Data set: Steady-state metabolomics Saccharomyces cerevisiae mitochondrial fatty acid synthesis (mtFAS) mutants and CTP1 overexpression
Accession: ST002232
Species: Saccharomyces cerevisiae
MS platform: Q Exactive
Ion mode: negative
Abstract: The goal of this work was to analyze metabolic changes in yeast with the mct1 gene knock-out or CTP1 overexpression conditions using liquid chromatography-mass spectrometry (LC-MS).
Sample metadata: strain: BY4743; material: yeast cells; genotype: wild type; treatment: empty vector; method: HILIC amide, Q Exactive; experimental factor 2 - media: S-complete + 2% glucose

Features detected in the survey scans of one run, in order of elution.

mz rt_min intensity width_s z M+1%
261.835 1.21 3.5e6 2 - -
135.895 1.21 2.2e6 3 - -
257.845 1.22 2.3e6 2 - -
82.041 1.22 5.6e6 4 - -
108.021 1.22 3.7e6 7 - -
155.037 1.23 9.6e6 3 - -
142.041 1.23 8.0e6 23 - -
229.084 1.23 3.2e6 13 - -
84.029 1.23 1.9e6 6 - -
189.042 1.23 1.9e6 7 - -
110.025 1.23 1.6e6 14 - -
143.049 1.23 1.4e6 2 - -
260.839 1.23 5.8e6 2 - -
96.963 1.25 7.6e6 6 - -
129.034 1.27 2.1e6 11 - -
152.003 1.27 4.2e6 3 - -
144.044 1.27 3.0e6 3 - -
91.034 1.27 2.6e6 16 - -
129.046 1.27 2.4e6 24 - -
210.079 1.28 9.9e6 16 1 11
184.063 1.28 9.7e6 16 1 12
173.047 1.28 9.5e6 23 1 8
196.063 1.28 8.8e6 5 - -
185.083 1.28 8.8e6 23 - -
187.063 1.28 8.6e6 23 - -
237.090 1.28 8.2e6 4 - -
162.068 1.28 8.0e6 25 - -
161.047 1.28 7.5e6 3 - -
119.025 1.28 7.4e6 23 - -
169.052 1.28 7.4e6 16 1 13
149.047 1.28 7.2e6 16 - -
202.074 1.28 7.2e6 23 - -
214.074 1.28 6.7e6 5 - -
158.047 1.28 6.6e6 3 - -
95.025 1.28 6.6e6 24 - -
252.100 1.28 6.5e6 2 - -
82.041 1.28 6.3e6 2 - -
143.037 1.28 6.1e6 3 - -
147.032 1.28 6.0e6 3 - -
211.074 1.28 5.9e6 2 1 12
182.047 1.28 5.7e6 3 - -
159.032 1.28 5.4e6 3 - -
216.089 1.28 5.3e6 23 - -
170.047 1.28 5.2e6 2 - -
201.078 1.28 4.8e6 16 1 12
158.036 1.28 4.8e6 23 - -
141.021 1.28 4.6e6 2 - -
188.058 1.28 4.5e6 3 - -
200.058 1.28 4.4e6 18 - -
117.021 1.28 4.3e6 8 - -
223.074 1.28 4.2e6 5 - -
81.046 1.28 4.2e6 6 - -
190.074 1.28 4.1e6 5 - -
199.074 1.28 3.8e6 5 - -
264.100 1.28 3.5e6 4 - -
243.100 1.28 3.5e6 3 - -
226.074 1.28 3.4e6 23 - -
172.052 1.28 3.4e6 12 - -
255.100 1.28 3.4e6 8 - -
238.085 1.28 3.3e6 2 - -
187.074 1.28 3.3e6 2 - -
195.068 1.28 3.2e6 16 - -
249.089 1.28 3.2e6 4 - -
160.063 1.28 3.2e6 3 - -
121.028 1.28 3.1e6 2 - -
201.090 1.28 3.1e6 3 - -
212.058 1.28 3.0e6 11 - -
132.021 1.28 2.9e6 6 - -
242.105 1.28 2.7e6 8 - -
146.047 1.28 2.6e6 2 - -
144.021 1.28 2.6e6 2 - -
208.063 1.28 2.5e6 13 - -
253.084 1.28 2.4e6 2 - -
235.074 1.28 2.3e6 4 - -
250.085 1.28 2.3e6 2 - -
197.058 1.28 2.3e6 3 - -
227.069 1.28 2.3e6 2 - -
124.015 1.28 2.2e6 3 - -
276.100 1.28 2.1e6 3 - -
290.116 1.28 2.1e6 2 - -
125.036 1.28 2.0e6 11 - -
119.037 1.28 2.0e6 3 - -
162.031 1.28 2.0e6 11 - -
154.041 1.28 2.0e6 5 - -
122.056 1.28 1.9e6 2 - -
102.010 1.28 1.7e6 2 - -
294.111 1.28 1.7e6 2 - -
149.036 1.28 1.7e6 16 - -
177.042 1.28 1.7e6 3 - -
167.036 1.28 1.7e6 3 - -
209.083 1.28 1.7e6 4 - -
226.085 1.28 1.7e6 2 - -
121.056 1.28 1.6e6 4 - -
317.127 1.28 1.6e6 2 - -
103.031 1.28 1.5e6 3 - -
238.074 1.28 1.5e6 2 - -
265.084 1.28 1.5e6 3 - -
262.085 1.28 1.5e6 3 - -
215.058 1.28 1.5e6 4 - -
209.058 1.28 1.4e6 3 - -
174.079 1.28 6.6e6 10 - -
239.105 1.28 5.5e6 12 - -
162.079 1.28 5.5e6 4 - -
224.094 1.28 5.2e6 12 1 13
138.068 1.28 4.6e6 13 - -
251.105 1.28 4.3e6 12 - -
230.105 1.28 4.0e6 3 - -
266.116 1.28 3.7e6 4 - -
148.063 1.28 3.7e6 3 - -
226.110 1.28 3.2e6 4 - -
176.083 1.28 3.2e6 19 - -
215.105 1.28 3.1e6 2 - -
170.073 1.28 3.1e6 23 - -
214.110 1.28 2.8e6 4 - -
279.111 1.28 2.8e6 2 - -
240.100 1.28 2.7e6 5 - -
254.116 1.28 2.7e6 2 - -
190.062 1.28 2.5e6 14 - -
269.116 1.28 2.4e6 2 - -
218.105 1.28 2.4e6 3 - -
291.111 1.28 2.4e6 2 - -
149.084 1.28 2.3e6 5 - -
280.132 1.28 2.3e6 1 - -
305.127 1.28 2.2e6 2 - -
217.073 1.28 2.1e6 12 - -
293.127 1.28 2.1e6 2 - -
254.105 1.28 2.1e6 3 - -
268.095 1.28 2.0e6 2 - -
281.115 1.28 2.0e6 2 - -
265.121 1.28 1.8e6 4 - -
268.131 1.28 1.8e6 2 - -
123.068 1.28 1.8e6 8 - -
227.094 1.28 1.8e6 2 - -
163.099 1.28 1.7e6 3 - -
179.058 1.28 1.7e6 13 - -
319.143 1.28 1.7e6 1 - -
229.121 1.28 1.6e6 1 - -
296.126 1.28 1.6e6 2 - -
184.071 1.28 1.6e6 2 - -
270.111 1.28 1.6e6 2 - -
242.068 1.28 1.5e6 3 - -
284.126 1.28 1.5e6 2 - -
219.089 1.28 1.4e6 8 - -
106.049 1.30 1.4e6 5 - -
96.964 1.31 6.5e6 2 - -
150.068 1.33 9.7e6 13 - -
82.030 1.33 6.6e6 4 - -
106.045 1.33 4.6e6 4 - -
196.885 1.33 7.8e6 4 - -
136.892 1.33 6.7e6 1 - -
260.839 1.33 4.5e6 1 - -
261.835 1.33 2.9e6 1 - -
257.845 1.33 2.2e6 2 - -
139.052 1.33 1.5e6 11 - -
96.964 1.34 6.7e6 1 - -
82.030 1.34 6.4e6 1 - -
107.025 1.35 9.4e6 21 - -
93.010 1.35 9.0e6 23 - -
155.037 1.35 8.7e6 6 - -
82.041 1.35 7.5e6 4 - -
107.038 1.35 4.6e6 4 - -
104.026 1.35 4.2e6 4 - -
108.021 1.35 4.2e6 3 - -
117.021 1.35 4.2e6 4 - -
164.047 1.35 4.0e6 16 - -
123.020 1.35 2.9e6 12 - -
99.020 1.35 2.9e6 4 - -
165.078 1.35 2.8e6 24 - -
137.036 1.35 2.8e6 25 - -
111.020 1.35 2.8e6 13 - -
176.047 1.35 2.6e6 24 - -
138.031 1.35 2.3e6 4 - -
176.058 1.35 2.2e6 10 - -
151.063 1.35 2.0e6 8 - -
171.031 1.35 1.8e6 11 - -
103.018 1.35 1.6e6 2 - -
137.047 1.35 1.6e6 2 - -
106.046 1.35 1.5e6 4 - -
92.014 1.35 1.5e6 6 - -
221.058 1.35 1.5e6 4 - -
174.031 1.35 1.4e6 4 - -
96.964 1.36 6.4e6 9 - -
81.046 1.36 4.2e6 2 - -
117.046 1.36 2.9e6 24 - -
135.020 1.36 2.2e6 24 - -
185.071 1.36 1.9e6 6 - -
215.069 1.36 1.9e6 5 - -
108.040 1.36 1.9e6 5 - -
82.030 1.37 6.4e6 2 - -
178.062 1.37 2.1e6 25 - -
133.057 1.37 1.5e6 5 - -
79.030 1.37 3.0e6 23 - -
180.078 1.37 1.4e6 5 - -
82.041 1.38 5.4e6 2 - -
144.965 1.38 1.7e6 6 - -
85.004 1.38 4.0e6 19 - -
148.063 1.39 3.1e6 6 - -
82.030 1.40 5.2e6 3 - -
97.005 1.40 1.6e6 2 - -
121.028 1.41 2.8e6 2 - -
121.060 1.41 2.4e6 23 - -
124.016 1.41 2.0e6 1 - -
145.016 1.41 1.8e6 1 - -
267.100 1.41 2.8e6 5 - -
187.099 1.41 2.5e6 18 - -
279.111 1.41 2.5e6 1 - -
202.110 1.41 2.2e6 1 - -
280.095 1.41 2.1e6 1 - -
304.131 1.41 1.4e6 4 - -
573.208 1.43 4.4e6 2 - -
199.099 1.43 1.8e6 3 - -
188.083 1.43 1.7e6 24 - -
303.111 1.43 1.6e6 2 - -
211.063 1.43 1.5e6 3 - -
212.094 1.44 7.9e6 23 - -
188.094 1.44 5.6e6 6 - -
227.105 1.44 5.4e6 4 - -
135.068 1.44 4.6e6 12 - -
278.116 1.44 3.2e6 1 - -
253.121 1.44 2.8e6 1 - -
176.094 1.44 2.5e6 4 - -
257.116 1.44 2.4e6 3 - -
241.121 1.44 2.2e6 1 - -
175.099 1.44 2.1e6 1 - -
282.111 1.44 2.1e6 1 - -
280.132 1.44 2.0e6 1 - -
110.073 1.44 1.8e6 15 - -
193.073 1.44 1.8e6 3 - -
292.132 1.44 1.6e6 1 - -
268.132 1.44 1.6e6 1 - -
263.105 1.44 1.6e6 4 - -
275.094 1.44 9.1e6 8 - -
179.883 1.44 5.0e6 1 - -
135.032 1.44 3.0e6 5 - -
136.892 1.44 3.0e6 1 - -
150.031 1.44 2.9e6 16 - -
82.041 1.45 6.3e6 3 - -
82.030 1.45 6.0e6 2 - -
191.058 1.45 2.6e6 24 - -
160.071 1.45 2.2e6 11 - -
203.058 1.45 2.2e6 11 - -
191.013 1.45 2.1e6 3 - -
152.047 1.45 1.9e6 6 - -
96.009 1.45 1.8e6 12 - -
134.040 1.45 1.6e6 5 - -
307.195 1.45 7.0e6 5 1 19
337.205 1.45 4.5e6 6 - -
323.190 1.45 3.5e6 6 - -
321.210 1.45 2.9e6 4 - -
351.221 1.45 2.8e6 5 1 26
110.044 1.45 1.6e6 11 - -
395.247 1.46 1.9e6 6 - -
96.057 1.47 7.5e6 24 - -
82.041 1.47 6.9e6 3 - -
279.163 1.47 6.8e6 6 - -
108.057 1.47 5.8e6 24 - -
82.030 1.47 5.2e6 3 - -
81.046 1.47 4.7e6 3 - -
148.063 1.47 4.3e6 3 - -
204.089 1.47 3.5e6 23 - -
134.060 1.47 3.3e6 17 - -
151.099 1.47 2.1e6 5 - -
185.058 1.47 1.5e6 3 - -
309.174 1.48 6.4e6 6 - -
381.232 1.48 3.4e6 5 - -
263.132 1.48 1.5e6 4 - -
267.144 1.48 5.3e6 6 - -
174.042 1.48 1.8e6 15 - -
439.274 1.48 1.5e6 5 - -
114.010 1.48 1.5e6 4 - -
353.200 1.49 4.8e6 6 1 26
367.216 1.49 2.9e6 5 1 20
259.839 1.50 8.1e6 1 - -
274.098 1.50 3.0e6 1 - -
289.110 1.50 1.7e6 4 - -
365.073 1.50 1.6e6 2 - -
425.258 1.50 2.0e6 5 1 23
397.226 1.51 3.2e6 5 - -
411.242 1.51 1.8e6 6 - -
298.156 1.52 1.5e6 8 - -
106.046 1.53 1.8e6 3 - -
106.045 1.53 3.8e6 1 - -
150.013 1.53 2.8e6 3 - -
137.006 1.53 1.9e6 3 - -
164.029 1.53 1.7e6 1 - -
203.040 1.53 1.4e6 4 - -
124.016 1.54 1.5e6 2 - -
138.013 1.55 8.5e6 15 - -
297.153 1.56 8.2e6 8 - -
441.253 1.57 1.5e6 9 - -
158.901 1.58 4.0e6 2 - -
259.839 1.58 3.5e6 1 - -
159.897 1.58 1.5e6 1 - -
135.998 1.59 4.7e6 5 - -
180.879 1.59 2.9e6 2 - -
199.881 1.59 2.2e6 7 - -
155.907 1.59 1.6e6 2 - -
178.881 1.60 7.8e6 2 - -
134.895 1.60 3.1e6 2 - -
216.035 1.60 2.4e6 5 - -
218.051 1.60 1.8e6 8 - -
165.024 1.60 1.6e6 11 - -
139.993 1.61 1.6e6 4 - -
653.302 1.61 6.8e6 7 1 41
287.836 1.61 1.4e6 2 - -
204.035 1.62 6.8e6 5 - -
121.982 1.62 5.6e6 4 - -
189.024 1.62 3.6e6 5 - -
177.024 1.62 3.4e6 6 - -
137.933 1.62 2.2e6 9 - -
179.040 1.62 2.0e6 4 - -
231.046 1.62 1.6e6 5 - -
230.051 1.62 1.5e6 5 - -
162.013 1.62 1.5e6 6 - -
228.035 1.62 1.5e6 5 - -
147.998 1.62 1.5e6 5 - -
190.019 1.62 1.4e6 5 - -
96.987 1.62 2.9e6 10 - -
82.041 1.62 2.8e6 2 - -
281.143 1.62 2.0e6 4 - -
126.905 1.64 3.6e6 3 - -
82.041 1.65 2.5e6 1 - -
455.317 1.65 4.2e6 3 1 32
105.961 1.66 6.4e6 21 - -
106.045 1.66 3.9e6 2 - -
82.030 1.66 3.3e6 1 - -
106.046 1.67 1.9e6 2 - -
915.600 1.69 5.9e6 2 1 56
195.139 1.69 4.0e6 4 - -
679.319 1.70 1.6e6 2 - -
147.057 1.70 1.5e6 12 - -
82.030 1.71 3.0e6 3 - -
178.881 1.71 4.1e6 2 - -
158.901 1.71 3.8e6 2 - -
196.885 1.71 2.9e6 2 - -
239.129 1.71 2.6e6 4 - -
136.892 1.71 1.9e6 2 - -
93.010 1.72 8.1e6 13 - -
82.041 1.72 4.0e6 2 - -
195.068 1.72 2.5e6 10 - -
135.057 1.72 2.2e6 13 - -
124.016 1.72 2.1e6 11 - -
129.046 1.72 1.7e6 8 - -
176.058 1.72 1.6e6 12 - -
103.018 1.72 1.5e6 4 - -
89.015 1.72 7.7e6 10 - -
183.068 1.72 7.0e6 14 1 14
173.047 1.72 6.6e6 14 1 15
134.895 1.72 6.6e6 2 - -
194.928 1.72 6.5e6 2 - -
259.839 1.72 5.0e6 2 - -
141.021 1.72 3.8e6 4 - -
201.078 1.72 3.0e6 11 - -
174.067 1.72 3.0e6 10 - -
159.031 1.73 4.7e6 4 - -
176.998 1.73 2.6e6 8 - -
208.063 1.73 1.7e6 9 - -
154.041 1.73 1.4e6 6 - -
155.037 1.73 7.2e6 6 1 10
147.032 1.73 6.0e6 4 - -
170.047 1.73 4.8e6 4 - -
144.021 1.73 2.9e6 3 - -
77.014 1.73 1.8e6 8 - -
189.042 1.73 1.5e6 4 - -
198.042 1.73 1.4e6 12 - -
175.063 1.73 8.5e6 11 1 11
210.079 1.73 7.3e6 11 - -
150.068 1.73 6.7e6 13 - -
156.057 1.73 6.5e6 14 1 12
177.078 1.73 5.3e6 12 - -
182.047 1.73 4.9e6 4 - -
174.079 1.73 4.7e6 14 - -
162.068 1.73 4.6e6 13 - -
108.057 1.73 4.1e6 9 - -
188.058 1.73 3.7e6 4 - -
224.094 1.73 3.5e6 11 - -
162.079 1.73 3.5e6 9 - -
134.073 1.73 3.4e6 9 - -
240.089 1.73 1.8e6 7 - -
160.071 1.73 1.8e6 9 - -
226.085 1.73 1.7e6 3 - -
235.074 1.73 1.7e6 4 - -
197.058 1.73 1.7e6 6 - -
257.116 1.73 1.6e6 9 - -
215.069 1.73 1.6e6 4 - -
131.062 1.73 1.5e6 14 - -
218.105 1.73 1.4e6 8 - -
94.041 1.73 1.4e6 8 - -
142.041 1.74 4.9e6 14 - -
95.025 1.74 4.5e6 9 - -
190.074 1.74 3.2e6 15 - -
230.105 1.74 2.5e6 9 - -
132.061 1.74 1.9e6 12 - -
149.977 1.74 1.5e6 7 - -
447.134 1.75 9.6e6 2 1 26
678.297 1.75 9.1e6 3 1 34
173.083 1.75 7.8e6 12 - -
200.094 1.75 7.1e6 13 - -
146.073 1.75 6.5e6 13 - -
161.084 1.75 6.4e6 11 - -
